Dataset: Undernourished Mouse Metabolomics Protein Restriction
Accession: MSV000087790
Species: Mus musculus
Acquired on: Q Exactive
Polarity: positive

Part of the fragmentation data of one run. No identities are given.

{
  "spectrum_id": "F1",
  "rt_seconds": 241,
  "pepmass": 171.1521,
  "peakList": [[55.0553, 23], [71.9306, 5], [72.0455, 100], [79.0554, 4], [83.0868, 27], [89.0723, 85], [89.9413, 27], [93.0711, 5], [97.0662, 5], [107.0870, 5], [107.9518, 10], [111.0458, 8], [111.0821, 11], [130.9684, 22], [148.9794, 41], [153.0931, 7], [171.1518, 100]]
}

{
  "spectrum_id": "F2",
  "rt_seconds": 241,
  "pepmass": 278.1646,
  "peakList": [[55.0553, 10], [57.0346, 13], [57.9270, 4], [59.0503, 5], [59.0800, 4], [69.0709, 22], [70.0661, 5], [73.0657, 7], [79.0555, 11], [81.0711, 14], [82.0213, 5], [86.0977, 6], [91.0555, 39], [97.0664, 66], [99.0818, 10], [101.0611, 17], [105.0714, 38], [109.0665, 9], [111.0456, 11], [115.0771, 100], [117.0718, 26], [123.0827, 10], [125.0619, 16], [155.0879, 7], [161.0979, 10], [165.0934, 5], [169.0887, 7], [179.1092, 9], [189.0928, 6], [191.0885, 21], [205.1039, 15], [207.1047, 12], [218.1106, 6], [225.1151, 16], [233.1356, 24], [243.1261, 24]]
}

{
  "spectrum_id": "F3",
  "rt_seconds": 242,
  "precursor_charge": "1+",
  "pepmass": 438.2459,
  "peakList": [[72.0818, 24], [91.0556, 6], [119.0509, 19], [147.0462, 100], [203.1207, 4], [204.1050, 50], [274.1957, 6], [275.1783, 6], [292.2061, 27], [438.2449, 38]]
}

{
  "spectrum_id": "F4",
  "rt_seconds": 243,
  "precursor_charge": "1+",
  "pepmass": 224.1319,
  "peakList": [[58.0663, 14], [60.0818, 8], [79.0554, 20], [91.0555, 18], [93.0713, 73], [95.0505, 5], [119.0510, 8], [121.0666, 24], [155.9771, 3], [165.0572, 38], [224.1314, 100]]
}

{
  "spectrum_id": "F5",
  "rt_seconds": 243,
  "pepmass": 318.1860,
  "peakList": [[69.0710, 11], [86.0977, 100], [123.0459, 19], [124.0491, 11], [146.0622, 16], [188.0734, 41], [205.1004, 38], [318.1862, 16]]
}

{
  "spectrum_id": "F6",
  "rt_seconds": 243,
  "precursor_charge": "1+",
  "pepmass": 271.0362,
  "peakList": [[65.0403, 11], [68.0513, 6], [92.0519, 45], [95.0876, 4], [108.0473, 57], [110.0631, 6], [116.0311, 8], [123.0838, 4], [156.0155, 100], [271.0391, 32]]
}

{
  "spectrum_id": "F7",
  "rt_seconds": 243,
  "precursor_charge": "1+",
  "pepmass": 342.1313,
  "peakList": [[55.0193, 6], [67.0561, 18], [70.0670, 14], [76.8753, 5], [83.0513, 8], [93.0723, 12], [95.0515, 7], [97.0309, 6], [97.0676, 11], [105.0727, 7], [107.0517, 11], [109.0311, 37], [109.1040, 7], [111.0468, 10], [111.0836, 17], [133.1043, 15], [153.1321, 8], [161.1001, 24], [163.1159, 15], [173.1004, 12], [179.1115, 9], [189.0963, 20], [191.1116, 26], [207.1068, 31], [209.1223, 31], [224.1337, 8], [225.1178, 100], [227.1340, 21], [242.1456, 7], [289.0827, 9], [306.1083, 7], [307.0928, 100]]
}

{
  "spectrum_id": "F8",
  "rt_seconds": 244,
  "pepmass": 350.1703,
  "peakList": [[67.0562, 4], [91.0569, 5], [95.0517, 8], [103.0569, 7], [105.0725, 4], [115.0574, 7], [123.0474, 100], [129.0734, 13], [131.0526, 8], [131.0888, 6], [133.0681, 7], [135.0480, 6], [137.0267, 6], [137.0633, 15], [139.0428, 26], [141.0738, 10], [143.0533, 5], [145.0680, 4], [149.0637, 21], [157.0698, 15], [161.0641, 19], [173.0644, 7], [175.0800, 32], [177.0965, 4], [187.0804, 16], [189.0959, 5], [193.0911, 5], [205.0913, 56], [233.1022, 5], [261.0984, 5], [269.1234, 7], [279.1073, 6], [297.1198, 11], [315.1308, 8]]
}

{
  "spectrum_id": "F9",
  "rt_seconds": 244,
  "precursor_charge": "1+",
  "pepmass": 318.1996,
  "peakList": [[69.0719, 13], [86.0988, 100], [121.0683, 13], [123.0476, 76], [123.1195, 5], [124.0508, 37], [134.0723, 6], [144.0856, 6], [146.0639, 11], [150.0673, 10], [159.0961, 4], [177.0972, 5], [188.0759, 41], [205.1034, 29], [225.0055, 4], [262.9763, 5], [318.1967, 28]]
}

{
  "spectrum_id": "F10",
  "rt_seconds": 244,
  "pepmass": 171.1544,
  "peakList": [[55.0561, 28], [69.0719, 4], [71.9313, 8], [72.0465, 96], [79.0565, 5], [83.0878, 36], [89.0735, 85], [89.9424, 22], [93.0726, 8], [107.0888, 7], [107.9534, 9], [111.0837, 12], [125.0996, 10], [130.9704, 25], [148.9811, 33], [153.0958, 7], [171.1540, 100]]
}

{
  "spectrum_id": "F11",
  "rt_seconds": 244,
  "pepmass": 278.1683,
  "peakList": [[55.0561, 13], [57.0353, 19], [69.0720, 21], [79.0564, 8], [81.0723, 7], [84.0831, 8], [91.0569, 19], [97.0676, 94], [101.0627, 11], [105.0729, 15], [109.0681, 8], [115.0788, 100], [117.0732, 13], [123.0840, 12], [125.0632, 22], [143.0746, 7], [155.0895, 5], [165.0959, 8], [169.0906, 9], [183.1064, 4], [191.0917, 8], [205.1075, 5], [218.1153, 7], [233.1384, 14], [243.1298, 11], [278.1705, 5]]
}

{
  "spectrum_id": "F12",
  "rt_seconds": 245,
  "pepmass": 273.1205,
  "peakList": [[67.0563, 7], [79.0565, 9], [81.0721, 24], [84.0833, 6], [105.0730, 6], [107.0523, 60], [109.0678, 7], [111.0473, 8], [123.1204, 44], [131.0526, 5], [133.0685, 11], [145.0690, 4], [159.0487, 5], [161.0639, 4], [166.0820, 4], [169.0906, 5], [181.1060, 4], [191.0910, 6], [194.0782, 5], [209.1018, 12], [237.0976, 36], [255.1088, 100]]
}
